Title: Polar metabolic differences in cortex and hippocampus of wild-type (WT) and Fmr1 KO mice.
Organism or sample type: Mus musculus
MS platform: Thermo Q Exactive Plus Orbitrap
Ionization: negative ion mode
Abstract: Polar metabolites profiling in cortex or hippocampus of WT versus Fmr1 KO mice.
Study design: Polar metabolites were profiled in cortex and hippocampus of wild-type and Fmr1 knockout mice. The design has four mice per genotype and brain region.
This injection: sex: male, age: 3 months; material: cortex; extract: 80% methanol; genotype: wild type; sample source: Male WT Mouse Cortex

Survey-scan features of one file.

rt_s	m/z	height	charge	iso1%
528	228.064	8.6e4	-	-
528	271.228	6.8e4	-	-
528	372.055	6.2e4	-	-
530	121.028	3.5e5	-	-
530	130.054	2.6e5	-	-
530	129.091	2.5e5	-	-
530	146.026	2.3e5	-	-
530	168.042	1.3e5	-	-
530	233.154	1.1e5	-	-
530	306.020	9.2e4	-	-
530	229.998	7.8e4	-	-
530	503.108	6.5e4	-	-
530	306.245	3.8e4	-	-
531	482.122	1.7e5	-	-
531	295.003	4.6e4	-	-
531	383.104	4.5e4	-	-
531	560.080	4.2e4	-	-
531	481.101	4.1e4	-	-
531	306.127	3.6e4	-	-
532	122.984	2.4e5	-	-
532	489.143	1.3e5	-	-
532	101.060	1.2e5	-	-
532	315.069	1.2e5	-	-
532	390.081	1.2e5	-	-
532	664.191	1.1e5	1	25
532	397.114	1.1e5	-	-
532	294.052	1.0e5	-	-
532	260.089	9.3e4	-	-
532	495.102	7.4e4	-	-
532	551.037	6.7e4	-	-
533	330.064	1.1e5	-	-
533	533.139	3.6e4	-	-
534	521.133	2.9e5	-	-
534	146.026	2.1e5	-	-
534	357.107	1.9e5	-	-
534	97.149	1.7e5	-	-
534	112.041	1.3e5	-	-
534	250.093	1.1e5	-	-
534	95.979	1.1e5	-	-
535	145.988	2.2e5	-	-
